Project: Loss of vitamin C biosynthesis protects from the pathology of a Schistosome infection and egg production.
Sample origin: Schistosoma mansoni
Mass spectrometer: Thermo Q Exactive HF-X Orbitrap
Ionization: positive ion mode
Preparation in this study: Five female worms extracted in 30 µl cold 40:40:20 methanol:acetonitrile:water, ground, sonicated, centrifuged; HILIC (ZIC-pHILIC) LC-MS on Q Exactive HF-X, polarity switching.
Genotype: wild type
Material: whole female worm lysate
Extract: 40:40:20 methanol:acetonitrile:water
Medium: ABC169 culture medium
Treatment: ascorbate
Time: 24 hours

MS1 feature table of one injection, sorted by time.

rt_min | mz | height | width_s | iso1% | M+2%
9.64 | 156.066 | 5.5e4 | 16 | - | -
9.64 | 336.948 | 4.9e4 | 14 | - | -
9.64 | 1005.720 | 4.9e4 | 16 | - | -
9.64 | 153.065 | 3.6e4 | 27 | - | -
9.64 | 160.096 | 3.3e4 | 14 | - | -
9.66 | 127.039 | 2.4e6 | 9 | 5 | -
9.66 | 225.015 | 1.6e6 | 8 | 6 | -
9.66 | 283.018 | 1.6e6 | 10 | 5 | -
9.66 | 405.008 | 1.2e6 | 10 | 7 | -
9.66 | 278.063 | 7.1e5 | 10 | 5 | -
9.66 | 250.050 | 3.6e5 | 39 | - | -
9.66 | 305.000 | 2.6e5 | 15 | - | -
9.66 | 293.096 | 2.0e5 | 7 | - | -
9.66 | 97.028 | 1.8e5 | 15 | - | -
9.66 | 422.034 | 1.6e5 | 13 | - | -
9.66 | 93.045 | 1.2e5 | 37 | - | -
9.66 | 611.023 | 7.9e4 | 12 | - | -
9.66 | 543.047 | 7.8e4 | 7 | - | -
9.66 | 360.995 | 6.0e4 | 14 | - | -
9.66 | 354.284 | 5.3e4 | 23 | - | -
9.66 | 386.129 | 5.2e4 | 12 | - | -
9.66 | 161.092 | 5.2e4 | 20 | - | -
9.66 | 113.034 | 5.0e4 | 23 | - | -
9.66 | 626.998 | 4.6e4 | 12 | - | -
9.66 | 128.081 | 4.4e4 | 15 | - | -
9.66 | 215.102 | 4.1e4 | 10 | - | -
9.66 | 94.929 | 3.9e4 | 17 | - | -
9.66 | 235.164 | 3.8e4 | 25 | - | -
9.66 | 179.063 | 3.3e4 | 13 | - | -
9.66 | 356.069 | 3.1e4 | 22 | - | -
9.66 | 118.076 | 2.7e4 | 10 | - | -
9.68 | 581.002 | 6.7e4 | 8 | - | -
9.68 | 166.050 | 4.8e4 | 23 | - | -
9.68 | 126.066 | 4.5e4 | 14 | - | -
9.68 | 544.233 | 4.4e4 | 8 | - | -
9.68 | 113.090 | 4.4e4 | 29 | - | -
9.70 | 372.102 | 6.4e4 | 24 | - | -
9.70 | 140.081 | 4.6e4 | 8 | - | -
9.70 | 262.110 | 3.6e4 | 14 | - | -
9.72 | 132.076 | 8.2e4 | 6 | - | -
9.72 | 128.953 | 8.0e4 | 14 | - | -
9.72 | 127.123 | 5.7e4 | 34 | - | -
9.72 | 227.060 | 5.2e4 | 35 | - | -
9.72 | 175.090 | 4.7e4 | 23 | - | -
9.72 | 190.049 | 4.6e4 | 23 | - | -
9.72 | 103.086 | 4.1e4 | 17 | - | -
9.74 | 95.060 | 2.5e6 | 15 | - | -
9.74 | 146.081 | 1.3e6 | 22 | - | -
9.74 | 112.087 | 1.2e6 | 35 | - | -
9.74 | 185.092 | 8.5e4 | 29 | - | -
9.74 | 136.086 | 5.9e4 | 29 | - | -
9.74 | 107.060 | 5.4e4 | 29 | - | -
9.74 | 158.154 | 5.0e4 | 6 | - | -
9.74 | 391.144 | 3.9e4 | 10 | - | -
9.74 | 139.111 | 3.5e4 | 7 | - | -
9.76 | 211.107 | 6.4e4 | 58 | - | -
9.76 | 212.164 | 6.1e4 | 9 | - | -
9.76 | 144.927 | 5.5e4 | 30 | - | -
9.76 | 269.107 | 5.3e4 | 7 | - | -
9.76 | 129.054 | 5.2e4 | 21 | - | -
9.76 | 207.017 | 4.8e4 | 14 | - | -
9.76 | 344.227 | 3.9e4 | 13 | - | -
9.78 | 116.094 | 6.1e4 | 14 | - | -
9.80 | 551.965 | 1.5e5 | 9 | - | -
9.80 | 248.009 | 1.1e5 | 9 | - | -
9.80 | 452.320 | 5.1e4 | 49 | - | -
9.80 | 140.070 | 4.8e4 | 25 | - | -
9.80 | 129.074 | 3.2e4 | 21 | - | -
9.81 | 277.102 | 1.3e5 | 9 | - | -
9.81 | 83.049 | 7.5e4 | 9 | - | -
9.81 | 105.070 | 3.7e4 | 13 | - | -
9.83 | 573.935 | 8.5e4 | 17 | - | -
9.83 | 195.122 | 7.7e4 | 9 | - | -
9.83 | 96.063 | 7.6e4 | 43 | - | -
9.83 | 320.108 | 6.4e4 | 16 | - | -
9.83 | 156.065 | 6.2e4 | 6 | - | -
9.83 | 399.111 | 4.4e4 | 21 | - | -
9.83 | 212.077 | 4.0e4 | 13 | - | -
9.83 | 606.367 | 3.2e4 | 8 | - | -
9.83 | 165.054 | 2.9e4 | 7 | - | -
9.85 | 118.110 | 1.3e5 | 47 | - | -
9.85 | 213.142 | 4.2e4 | 13 | - | -
9.85 | 212.115 | 3.6e4 | 8 | - | -
9.85 | 77.879 | 3.5e4 | 20 | - | -
9.85 | 71.068 | 3.3e4 | 9 | - | -
9.85 | 157.133 | 3.3e4 | 12 | - | -
9.85 | 190.071 | 2.8e4 | 12 | - | -
9.87 | 627.199 | 2.2e5 | 10 | - | -
9.87 | 552.955 | 1.8e5 | 16 | - | -
9.87 | 553.951 | 1.3e5 | 13 | - | -
9.87 | 481.105 | 9.7e4 | 8 | - | -
9.87 | 159.076 | 8.4e4 | 9 | - | -
9.87 | 611.975 | 7.1e4 | 23 | - | -
9.87 | 567.941 | 6.9e4 | 12 | - | -
9.87 | 403.179 | 5.8e4 | 38 | - | -
9.87 | 228.231 | 5.7e4 | 25 | - | -
9.87 | 568.930 | 4.4e4 | 21 | - | -
9.87 | 148.039 | 3.2e4 | 16 | - | -
9.87 | 274.012 | 2.7e4 | 9 | - | -
9.93 | 181.028 | 2.5e6 | 8 | 4 | -
9.93 | 146.081 | 2.1e6 | 10 | - | -
9.93 | 213.098 | 1.4e6 | 6 | 8 | -
9.93 | 214.090 | 8.2e5 | 6 | - | -
9.93 | 106.050 | 5.3e5 | 17 | - | -
9.93 | 175.144 | 5.2e5 | 5 | - | -
9.93 | 104.107 | 4.9e5 | 8 | - | -
9.93 | 545.958 | 4.2e5 | 17 | 13 | -
9.93 | 293.097 | 3.1e5 | 7 | - | -
9.93 | 222.054 | 3.1e5 | 8 | - | -
9.93 | 263.087 | 2.8e5 | 6 | 16 | -
9.93 | 567.927 | 2.7e5 | 16 | - | -
9.93 | 546.997 | 2.7e5 | 9 | 19 | -
9.93 | 140.002 | 2.6e5 | 14 | - | -
9.93 | 206.077 | 2.5e5 | 8 | - | -
9.93 | 212.089 | 2.3e5 | 7 | - | -
9.93 | 346.331 | 2.2e5 | 6 | - | -
9.93 | 182.081 | 2.1e5 | 34 | - | -
9.93 | 212.091 | 2.1e5 | 9 | - | -
9.93 | 113.107 | 2.1e5 | 25 | - | -
9.93 | 102.034 | 1.7e5 | 7 | - | -
9.93 | 118.084 | 1.5e5 | 28 | - | -
9.93 | 230.139 | 1.4e5 | 8 | - | -
9.93 | 152.047 | 1.4e5 | 5 | - | -
9.93 | 212.151 | 1.3e5 | 7 | - | -
9.93 | 194.084 | 1.3e5 | 5 | - | -
9.93 | 199.039 | 1.3e5 | 10 | - | -
9.93 | 502.372 | 1.2e5 | 5 | - | -
9.93 | 525.028 | 1.2e5 | 5 | - | -
9.93 | 246.206 | 1.1e5 | 7 | - | -
9.93 | 410.025 | 1.1e5 | 13 | - | -
9.93 | 507.789 | 9.5e4 | 9 | - | -
9.93 | 126.999 | 9.4e4 | 10 | - | -
9.93 | 140.068 | 8.7e4 | 15 | - | -
9.93 | 563.921 | 8.4e4 | 15 | - | -
9.93 | 198.097 | 7.6e4 | 28 | - | -
9.93 | 111.039 | 7.3e4 | 8 | - | -
9.93 | 145.133 | 7.2e4 | 17 | - | -
9.93 | 172.096 | 7.0e4 | 21 | - | -
9.93 | 124.025 | 7.0e4 | 9 | - | -
9.93 | 139.017 | 7.0e4 | 13 | - | -
9.93 | 649.929 | 6.9e4 | 5 | - | -
9.93 | 206.991 | 6.6e4 | 16 | - | -
9.93 | 560.923 | 6.5e4 | 12 | - | -
9.93 | 235.165 | 5.5e4 | 8 | - | -
9.93 | 208.990 | 5.1e4 | 12 | - | -
9.93 | 257.149 | 4.7e4 | 8 | - | -
9.93 | 178.086 | 4.5e4 | 17 | - | -
9.93 | 628.204 | 4.4e4 | 8 | - | -
9.93 | 161.092 | 4.4e4 | 8 | - | -
9.95 | 551.953 | 7.0e5 | 17 | - | -
9.95 | 586.974 | 4.2e5 | 14 | 16 | -
9.95 | 1014.996 | 3.8e5 | 9 | 19 | -
9.95 | 1036.967 | 3.4e5 | 12 | 45 | 29
9.95 | 377.129 | 2.8e5 | 10 | 16 | -
9.95 | 589.008 | 2.5e5 | 14 | 35 | -
9.95 | 114.066 | 2.1e5 | 12 | - | -
9.95 | 212.100 | 2.0e5 | 7 | - | -
9.95 | 183.061 | 1.9e5 | 7 | - | -
9.95 | 627.947 | 1.7e5 | 17 | 42 | -
9.95 | 628.001 | 9.3e4 | 15 | - | -
9.95 | 94.045 | 9.1e4 | 64 | - | -
9.95 | 508.212 | 8.1e4 | 10 | - | -
9.95 | 154.005 | 7.9e4 | 10 | - | -
9.95 | 118.065 | 7.6e4 | 9 | - | -
9.95 | 188.092 | 6.8e4 | 17 | - | -
9.95 | 87.044 | 6.6e4 | 10 | - | -
9.95 | 196.004 | 5.9e4 | 8 | - | -
9.95 | 169.097 | 5.5e4 | 56 | - | -
9.95 | 127.000 | 4.6e4 | 14 | - | -
9.95 | 160.060 | 4.2e4 | 25 | - | -
9.95 | 77.822 | 3.7e4 | 44 | - | -
9.95 | 212.072 | 3.4e4 | 12 | - | -
9.95 | 142.086 | 3.1e4 | 10 | - | -
9.95 | 197.092 | 2.7e4 | 15 | - | -
9.97 | 545.947 | 9.4e4 | 9 | - | -
9.97 | 601.950 | 7.8e4 | 13 | - | -
9.97 | 179.063 | 6.0e4 | 8 | - | -
9.97 | 508.037 | 4.2e4 | 5 | - | -
9.97 | 77.867 | 2.7e4 | 7 | - | -
9.99 | 156.065 | 4.7e4 | 6 | - | -
10.01 | 249.071 | 3.8e5 | 15 | - | -
10.01 | 340.080 | 9.9e4 | 8 | - | -
10.01 | 633.957 | 3.5e4 | 7 | - | -
10.03 | 127.050 | 8.9e4 | 14 | - | -
10.03 | 589.908 | 8.0e4 | 19 | - | -
10.03 | 403.179 | 6.8e4 | 12 | - | -
10.03 | 166.053 | 6.7e4 | 12 | - | -
10.03 | 508.220 | 5.9e4 | 15 | - | -
10.03 | 591.980 | 5.2e4 | 14 | - | -
10.03 | 719.088 | 3.3e4 | 6 | - | -
10.07 | 76.076 | 2.1e6 | 3 | - | -
10.07 | 306.092 | 7.8e4 | 12 | - | -
10.07 | 195.977 | 7.3e4 | 13 | - | -
10.10 | 146.081 | 2.3e6 | 14 | 3 | -
10.12 | 613.157 | 1.6e6 | 8 | 19 | 6
10.12 | 405.008 | 9.1e5 | 7 | 9 | -
10.12 | 422.034 | 4.5e5 | 7 | - | -
10.12 | 426.989 | 2.8e5 | 7 | - | -
10.12 | 744.081 | 2.7e5 | 16 | 23 | -
10.12 | 212.138 | 2.4e5 | 10 | - | -
